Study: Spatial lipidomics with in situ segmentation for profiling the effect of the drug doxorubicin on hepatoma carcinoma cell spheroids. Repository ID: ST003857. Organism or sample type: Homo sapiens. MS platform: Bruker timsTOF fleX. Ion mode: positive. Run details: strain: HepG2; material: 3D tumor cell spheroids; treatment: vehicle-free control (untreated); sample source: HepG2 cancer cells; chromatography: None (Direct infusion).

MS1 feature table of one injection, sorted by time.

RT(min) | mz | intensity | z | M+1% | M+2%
2.38 | 777.854 | 3.6e3 | 1 | 64 | 25
2.38 | 495.708 | 1.9e4 | - | - | -
2.38 | 570.919 | 1.2e4 | 1 | 26 | -
2.38 | 357.973 | 1.1e4 | 1 | 29 | 61
2.38 | 360.701 | 9.2e3 | - | - | -
2.38 | 246.807 | 8.2e3 | - | - | -
2.38 | 610.611 | 7.4e3 | 1 | 8 | -
2.38 | 364.811 | 7.0e3 | - | - | -
2.38 | 587.921 | 6.7e3 | 1 | 31 | -
2.38 | 494.716 | 6.4e3 | - | - | -
2.38 | 375.983 | 6.2e3 | 1 | 23 | -
2.38 | 497.982 | 5.5e3 | 1 | 44 | 11
2.38 | 379.978 | 3.5e3 | - | - | -
2.39 | 723.935 | 4.9e3 | 1 | 37 | -
2.39 | 719.941 | 4.1e3 | 1 | 48 | -
2.39 | 494.716 | 6.1e3 | - | - | -
2.39 | 380.821 | 3.8e3 | - | - | -
2.39 | 337.824 | 3.7e3 | - | - | -
2.39 | 570.919 | 1.2e4 | 1 | 27 | -
2.39 | 777.854 | 3.5e3 | 1 | 60 | -
2.39 | 365.013 | 3.5e3 | - | - | -
2.42 | 184.070 | 1.2e4 | 1 | 5 | -
2.43 | 333.015 | 4.5e3 | - | - | -
2.43 | 247.085 | 5.8e3 | 1 | 21 | -
2.43 | 301.067 | 3.9e3 | 1 | 23 | -
2.43 | 395.111 | 1.8e4 | 1 | 15 | 3
2.43 | 732.546 | 4.3e3 | 1 | 53 | 25
2.43 | 760.576 | 4.1e3 | 1 | 47 | 14
2.44 | 283.057 | 1.9e4 | 1 | 29 | -
2.44 | 203.059 | 4.7e3 | 1 | 11 | -
2.44 | 184.070 | 1.5e4 | 1 | 7 | -
2.44 | 333.015 | 5.5e3 | 1 | 16 | -
2.44 | 247.085 | 5.1e3 | - | - | -
2.44 | 732.545 | 4.2e3 | - | - | -
2.44 | 760.576 | 4.2e3 | - | - | -
2.45 | 283.057 | 1.0e4 | 1 | 29 | -
2.45 | 357.973 | 7.4e3 | 1 | 26 | 14
2.45 | 375.984 | 4.7e3 | - | - | -
2.45 | 301.067 | 5.0e3 | 1 | 18 | -
2.46 | 357.973 | 9.7e3 | 1 | 25 | -
2.46 | 361.968 | 8.9e3 | - | - | -
2.46 | 375.984 | 5.0e3 | 1 | 27 | -
2.46 | 381.814 | 1.4e4 | - | - | -
2.46 | 495.708 | 9.0e3 | - | - | -
2.46 | 364.811 | 3.9e3 | - | - | -
2.46 | 360.702 | 3.6e3 | - | - | -
2.46 | 246.806 | 3.5e3 | - | - | -
2.47 | 283.057 | 1.6e4 | - | - | -
2.47 | 395.111 | 1.6e4 | 1 | 13 | -
2.48 | 283.056 | 1.3e4 | 1 | 25 | -
2.48 | 361.968 | 9.9e3 | - | - | -
2.48 | 362.974 | 4.0e3 | 1 | 18 | 6
2.48 | 344.965 | 5.0e3 | 1 | 17 | -
2.48 | 433.234 | 7.1e3 | 1 | 32 | -
2.48 | 732.545 | 6.7e3 | - | - | -
2.48 | 333.014 | 3.8e3 | 1 | 18 | -
2.49 | 760.576 | 6.0e3 | 1 | 41 | -
2.49 | 184.070 | 1.5e4 | 1 | 6 | -
2.49 | 274.040 | 4.8e3 | - | - | -
2.50 | 357.973 | 5.6e3 | - | - | -
2.50 | 367.106 | 4.0e3 | - | - | -
2.50 | 381.813 | 1.8e4 | - | - | -
2.50 | 495.708 | 1.4e4 | - | - | -
2.50 | 364.811 | 5.7e3 | - | - | -
2.51 | 366.104 | 1.8e4 | 1 | 21 | 2
2.51 | 261.084 | 4.5e3 | 1 | 12 | -
2.52 | 433.234 | 3.9e3 | 1 | 31 | 9
2.52 | 732.546 | 3.6e3 | 1 | 42 | 22
2.53 | 283.057 | 5.6e3 | 1 | 27 | -
2.53 | 361.968 | 1.2e4 | - | - | -
2.53 | 433.234 | 5.6e3 | 1 | 35 | -
2.53 | 344.965 | 5.1e3 | 1 | 18 | -
2.53 | 362.974 | 4.9e3 | 1 | 16 | 8
2.54 | 247.085 | 4.8e3 | - | - | -
2.54 | 333.015 | 4.7e3 | 1 | 24 | -
2.54 | 245.041 | 4.0e3 | - | - | -
2.54 | 283.057 | 8.3e3 | - | - | -
2.54 | 732.545 | 6.5e3 | 1 | 48 | -
2.54 | 760.576 | 6.5e3 | 1 | 47 | 13
2.54 | 184.070 | 1.9e4 | 1 | 6 | -
2.55 | 357.973 | 9.3e3 | 1 | 24 | -
2.55 | 375.984 | 5.4e3 | 1 | 24 | 7
2.55 | 301.067 | 5.2e3 | 1 | 25 | -
2.56 | 283.057 | 8.3e3 | 1 | 26 | -
2.57 | 239.103 | 3.7e3 | 1 | 12 | -
2.58 | 261.085 | 3.9e3 | 1 | 11 | 8
2.58 | 433.234 | 5.8e3 | - | - | -
2.58 | 301.067 | 4.0e3 | 1 | 19 | -
2.58 | 760.576 | 3.9e3 | 1 | 45 | 17
2.59 | 283.057 | 1.0e4 | 1 | 31 | -
2.60 | 361.968 | 1.3e4 | 1 | 38 | 6
2.60 | 433.234 | 9.0e3 | 1 | 29 | 9
2.60 | 344.965 | 4.9e3 | - | - | -
2.60 | 732.545 | 6.3e3 | 1 | 46 | -
2.60 | 760.576 | 6.2e3 | 1 | 45 | -
2.60 | 245.041 | 4.2e3 | - | - | -
2.60 | 203.059 | 3.6e3 | 1 | 16 | -
2.61 | 357.973 | 6.8e3 | 1 | 25 | 14
2.61 | 247.085 | 4.3e3 | 1 | 16 | -
2.61 | 375.983 | 4.0e3 | 1 | 24 | 7
